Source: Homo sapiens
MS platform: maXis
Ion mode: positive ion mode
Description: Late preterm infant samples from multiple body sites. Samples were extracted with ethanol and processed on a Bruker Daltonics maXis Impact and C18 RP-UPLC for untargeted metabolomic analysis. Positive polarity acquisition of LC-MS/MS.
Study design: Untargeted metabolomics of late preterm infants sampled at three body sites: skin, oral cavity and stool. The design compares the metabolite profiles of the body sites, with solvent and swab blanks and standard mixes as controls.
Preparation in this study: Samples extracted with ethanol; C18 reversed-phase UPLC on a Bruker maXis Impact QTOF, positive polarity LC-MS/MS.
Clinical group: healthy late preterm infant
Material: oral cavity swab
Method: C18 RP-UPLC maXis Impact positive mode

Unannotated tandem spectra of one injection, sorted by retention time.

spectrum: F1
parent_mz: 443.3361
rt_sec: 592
moz: [443.3379, 389.1705, 333.1031, 315.0957]
relInt: [1000, 104, 45, 42]

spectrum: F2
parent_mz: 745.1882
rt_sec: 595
moz: [745.1851, 496.3334, 737.5087, 679.4691, 438.2922, 409.2694, 117.0910, 525.3520, 467.3155, 467.8083, 447.2969, 175.1327, 563.3742, 409.7677, 583.3966, 554.3795, 99.0808, 337.1044, 505.3398, 351.2261, 389.2515, 186.1258]
relInt: [1000, 87, 85, 68, 67, 66, 65, 62, 57, 53, 50, 49, 49, 44, 43, 42, 38, 37, 37, 36, 36, 34]

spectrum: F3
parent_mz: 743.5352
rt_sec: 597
moz: [409.2710, 117.0922, 438.2890, 496.3355, 467.3130, 505.3360, 525.3574, 554.3732, 737.5070, 447.2983, 380.2500, 467.8150, 679.4800, 738.5139, 175.1314, 563.3762, 409.7682, 621.4219, 389.2533, 680.4743, 157.1214, 273.1889]
relInt: [1000, 692, 676, 579, 559, 521, 517, 479, 477, 452, 443, 419, 404, 395, 388, 386, 373, 359, 348, 339, 324, 315]

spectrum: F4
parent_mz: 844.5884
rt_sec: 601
moz: [844.5878, 621.4225, 186.1255, 389.2537, 447.2962, 563.3804, 337.1046, 505.3352, 175.1353, 679.4618, 737.5014, 795.5446, 157.1039, 117.0907, 157.1203, 448.2988, 215.1469, 622.4169, 738.5054, 564.3852, 331.2102, 233.1768]
relInt: [1000, 50, 45, 45, 42, 39, 39, 38, 37, 33, 29, 27, 26, 23, 21, 20, 18, 16, 16, 15, 14, 14]

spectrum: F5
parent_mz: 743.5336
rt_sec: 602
moz: [409.2678, 621.4250, 389.2556, 496.3342, 186.1237, 447.2977, 117.0919, 380.2498, 563.3779, 438.2901, 505.3424, 467.3151, 525.3500, 679.4678, 99.0808, 351.2270, 554.3757, 232.1136, 371.2453, 438.7974, 496.8396, 175.1350]
relInt: [1000, 1000, 995, 884, 879, 852, 827, 738, 733, 706, 684, 662, 625, 603, 583, 580, 580, 573, 568, 565, 551, 491]

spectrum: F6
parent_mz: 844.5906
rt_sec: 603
moz: [844.5886, 505.3416, 563.3745, 117.0907, 621.4189, 186.1231, 447.2963, 679.4626, 737.5052, 175.1333, 389.2534, 157.1039, 99.0823, 795.5438, 233.1739, 680.4644, 564.3774, 331.2140, 337.1033, 115.0764, 738.5070, 622.4277]
relInt: [1000, 57, 44, 44, 40, 34, 32, 31, 30, 28, 28, 26, 26, 24, 20, 19, 18, 18, 17, 17, 17, 17]

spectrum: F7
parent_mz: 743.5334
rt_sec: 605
moz: [447.2943, 467.3123, 389.2556, 117.0915, 438.2927, 737.5051, 409.2712, 525.3521, 467.8129, 679.4612, 438.7878, 505.3376, 496.3347, 175.1324, 563.3734, 337.1054, 380.2525, 157.1226, 583.3983, 186.1259, 409.7689, 496.8330]
relInt: [1000, 994, 790, 775, 736, 717, 695, 688, 676, 647, 567, 561, 546, 542, 497, 493, 493, 482, 470, 460, 443, 412]

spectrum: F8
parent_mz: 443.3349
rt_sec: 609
moz: [443.3333, 179.0664, 315.0924, 389.1730, 441.3136, 149.0639, 287.1011]
relInt: [1000, 66, 57, 56, 46, 36, 34]

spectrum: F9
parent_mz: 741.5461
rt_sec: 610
moz: [438.2906, 467.3109, 409.2697, 496.3336, 467.8146, 389.2530, 447.2961, 117.0909, 175.1340, 438.7880, 525.8530, 525.3518, 186.1229, 621.4191, 380.2455, 554.8782, 380.7509, 554.3757, 496.8325, 737.5024, 505.3374, 563.3766]
relInt: [1000, 929, 887, 868, 792, 754, 715, 653, 651, 611, 564, 559, 553, 537, 523, 469, 451, 436, 433, 362, 360, 354]

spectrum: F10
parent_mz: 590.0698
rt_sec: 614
moz: [590.0688, 174.0721, 563.3800, 203.0962, 232.1139, 331.2100, 249.0601, 505.3367, 481.2350, 423.1820, 365.1421, 447.2936, 587.5583, 389.2531, 251.0553, 438.2793, 261.1282, 559.0310, 209.0296, 175.1323, 506.3412, 539.2817]
relInt: [1000, 63, 38, 35, 32, 31, 31, 31, 30, 25, 24, 22, 22, 21, 20, 20, 19, 18, 17, 17, 17, 16]

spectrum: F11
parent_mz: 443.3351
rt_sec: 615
moz: [443.3373, 389.1725, 315.0995, 179.0678, 201.0034, 441.3177]
relInt: [1000, 107, 84, 35, 35, 35]

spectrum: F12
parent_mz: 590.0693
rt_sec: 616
moz: [590.0682, 174.0752, 447.2938, 563.3779, 505.3391, 249.0598, 203.0914, 232.1134, 117.0903, 438.2861, 261.1338, 204.0913, 448.2971, 290.1545, 209.0307, 157.1202, 481.2358, 389.2613, 423.1852, 251.0586, 247.0440, 365.1486]
relInt: [1000, 62, 59, 58, 48, 38, 38, 31, 30, 29, 26, 24, 24, 23, 22, 22, 20, 19, 19, 18, 18, 18]

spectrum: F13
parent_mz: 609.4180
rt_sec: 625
moz: [609.4165, 447.2960, 563.3779, 389.2510, 505.3354, 174.0711, 313.1994, 467.3100, 203.0982, 232.1168, 117.0916, 564.3793, 380.2498, 155.0813, 175.0720, 496.3330, 525.3632, 249.0624, 115.0753, 539.2711, 211.0222, 351.2240]
relInt: [1000, 38, 37, 35, 35, 31, 27, 23, 21, 20, 20, 19, 17, 17, 16, 16, 15, 15, 15, 14, 14, 13]

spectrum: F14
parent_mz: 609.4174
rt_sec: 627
moz: [609.4171, 389.2558, 447.2928, 505.3354, 203.0928, 563.3820, 232.1148, 233.1098, 174.0737, 117.0915, 380.2477, 496.3325, 438.2917, 409.2701, 204.0913, 313.1960, 467.3101, 331.2109, 539.2645, 249.0660, 155.0781, 307.1031]
relInt: [1000, 39, 38, 36, 35, 32, 31, 30, 28, 27, 25, 23, 22, 21, 21, 19, 16, 15, 15, 14, 14, 13]

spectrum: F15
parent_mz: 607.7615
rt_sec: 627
moz: [447.2986, 563.3763, 203.0924, 389.2483, 174.0730, 175.1345, 409.2682, 117.0908, 157.1037, 467.3115, 438.2910, 313.1974, 371.2442, 438.7895, 307.1069, 233.1145, 157.1242, 481.2300, 232.1117, 448.2918, 505.3410, 155.0780]
relInt: [1000, 774, 713, 494, 481, 453, 447, 420, 402, 387, 381, 365, 363, 332, 330, 318, 299, 287, 275, 275, 266, 260]

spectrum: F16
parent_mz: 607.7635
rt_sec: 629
moz: [505.3345, 447.2949, 174.0724, 389.2513, 467.3085, 203.0917, 563.3776, 155.0775, 380.2459, 438.2922, 313.1980, 186.1255, 204.0896, 232.1166, 175.1320, 409.2644, 564.3835, 365.1419, 117.0912, 215.1465, 496.3308, 261.1354]
relInt: [1000, 935, 680, 668, 584, 505, 505, 477, 452, 448, 422, 395, 363, 358, 338, 334, 332, 314, 297, 297, 267, 259]

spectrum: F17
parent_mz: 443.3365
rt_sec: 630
moz: [443.3371, 389.1714, 259.0350, 333.1071, 315.0941, 179.0677, 441.3155]
relInt: [1000, 90, 76, 50, 43, 41, 38]

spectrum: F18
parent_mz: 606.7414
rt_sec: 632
moz: [505.3369, 389.2504, 447.2930, 409.2677, 351.2256, 438.2892, 157.1034, 331.2101, 174.0683, 563.3916, 380.2486, 203.0940, 175.1285, 313.2059, 365.1316, 204.0859, 244.1699, 115.0745, 232.1112, 467.3118, 262.1362, 506.3404]
relInt: [1000, 978, 827, 814, 475, 469, 409, 409, 377, 377, 371, 365, 346, 327, 327, 318, 302, 289, 283, 258, 248, 248]

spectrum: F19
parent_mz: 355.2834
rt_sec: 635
moz: [355.2844, 353.1956]
relInt: [1000, 59]

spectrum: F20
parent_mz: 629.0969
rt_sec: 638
moz: [629.0991, 447.2921, 438.2929, 117.0901, 505.3358, 563.3750, 621.4178, 389.2520, 409.2736, 622.4225, 467.3125, 496.3309, 351.2206, 467.8142, 503.3263, 583.8979, 554.3718, 157.1033, 174.0684, 313.1978, 175.1316, 307.1029]
relInt: [1000, 57, 56, 55, 53, 50, 45, 43, 33, 31, 28, 27, 24, 24, 23, 23, 22, 22, 22, 21, 20, 20]

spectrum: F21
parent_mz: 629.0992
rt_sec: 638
moz: [629.0999, 505.3398, 621.4180, 389.2516, 447.2942, 409.2708, 467.3138, 563.3713, 117.0931, 438.2855, 174.0717, 467.8112, 564.3735, 175.1330, 496.3345, 380.2475, 525.3472, 429.2878, 438.7945, 87.0450, 583.4008, 233.1782]
relInt: [1000, 63, 62, 61, 59, 45, 36, 34, 32, 29, 29, 28, 22, 22, 21, 21, 21, 20, 19, 19, 18, 17]

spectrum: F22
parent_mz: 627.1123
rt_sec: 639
moz: [624.0365, 625.0392, 447.2975, 389.2532, 621.4241, 623.0380, 467.3156, 409.2717, 505.3392, 542.0099, 175.1333, 563.3779, 438.2887, 174.0709, 313.2016, 380.2542, 155.0781, 117.0894, 203.0928]
relInt: [1000, 139, 120, 98, 83, 82, 81, 77, 75, 71, 70, 62, 56, 49, 46, 45, 43, 41, 41]

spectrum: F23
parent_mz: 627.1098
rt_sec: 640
moz: [624.0358, 625.0373, 623.0358, 467.3083, 389.2524, 505.3375, 621.4200, 380.2474, 447.2923, 542.0168, 117.0912, 563.3757, 409.2649, 438.2924, 496.3318, 623.9567, 186.1258, 467.8071, 203.0946, 479.9960]
relInt: [1000, 126, 107, 98, 93, 90, 84, 79, 79, 77, 69, 67, 64, 62, 57, 51, 48, 48, 42, 42]

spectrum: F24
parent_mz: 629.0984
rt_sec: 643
moz: [629.0993, 621.4178, 447.2938, 467.3105, 563.3810, 505.3415, 389.2480, 409.2712, 438.2927, 117.0919, 496.3336, 380.2492, 175.1322, 371.2452, 313.2012, 186.1246, 157.1214, 331.2095, 174.0724, 622.4214, 467.8084, 209.0289]
relInt: [1000, 50, 47, 44, 41, 40, 38, 31, 26, 25, 23, 23, 22, 21, 21, 21, 19, 18, 17, 16, 15, 15]

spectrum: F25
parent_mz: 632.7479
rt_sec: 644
moz: [629.4321, 629.7653, 629.0972, 630.1031, 628.7638, 630.4331, 174.0718, 621.4138, 505.3357, 203.0905]
relInt: [1000, 640, 594, 180, 86, 75, 55, 51, 50, 45]

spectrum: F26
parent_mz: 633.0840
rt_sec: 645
moz: [629.7668, 629.4326, 630.1034, 629.1009, 630.4459, 249.0628, 174.0753, 621.4190, 563.3752, 539.2726, 286.8820, 261.1393, 447.2931, 481.2364, 251.0581, 307.1057, 203.0915, 247.0511, 262.1362, 309.0936, 597.3083, 288.8809]
relInt: [1000, 918, 403, 146, 114, 97, 91, 90, 77, 73, 69, 67, 67, 64, 63, 62, 58, 58, 57, 56, 56, 55]

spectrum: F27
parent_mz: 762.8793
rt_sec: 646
moz: [117.0919, 438.2903, 409.2660, 737.5103, 467.3115, 389.2499, 505.3318, 447.2938, 525.3511, 232.1151, 99.0815, 679.4604, 380.2480, 554.3707, 175.1334, 351.2254, 621.4163, 467.8091, 496.8361, 583.3981, 157.1193, 525.8565]
relInt: [1000, 937, 812, 711, 641, 623, 588, 565, 563, 530, 522, 507, 492, 480, 470, 445, 437, 422, 422, 407, 367, 359]

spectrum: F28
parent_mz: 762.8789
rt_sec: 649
moz: [117.0903, 467.3158, 438.2885, 737.5081, 232.1147, 496.3251, 389.2486, 621.4171, 583.3972, 525.3542, 505.3375, 525.8531, 554.3745, 186.1241, 447.2913, 409.2698, 467.8123, 175.1341, 496.8324, 563.3818, 99.0800, 174.0728]
relInt: [1000, 801, 721, 684, 641, 593, 550, 542, 515, 505, 502, 502, 475, 465, 465, 460, 437, 367, 367, 364, 362, 357]

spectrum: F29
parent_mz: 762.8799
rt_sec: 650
moz: [409.2672, 447.2933, 117.0909, 496.3300, 438.2913, 467.3138, 563.3801, 389.2569, 233.1776, 679.4620, 505.3357, 438.7860, 737.4986, 175.1344, 621.4221, 525.3542, 157.1239, 496.8340, 215.1430, 380.7466, 186.1241, 554.3773]
relInt: [1000, 931, 900, 834, 822, 801, 667, 662, 628, 628, 607, 577, 571, 556, 532, 529, 490, 438, 393, 390, 372, 363]

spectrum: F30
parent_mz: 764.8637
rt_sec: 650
moz: [764.8646, 496.3357, 447.2921, 409.2686, 438.2884, 438.7916, 525.3508, 467.3156, 505.3383, 563.3718, 554.3715, 679.4630, 380.2506, 496.8336, 186.1210, 554.8826, 467.8102, 389.2532, 233.1779, 175.1321, 468.3050, 641.4437]
relInt: [1000, 163, 156, 138, 134, 125, 121, 119, 110, 100, 98, 98, 95, 87, 84, 73, 72, 69, 68, 66, 66, 64]
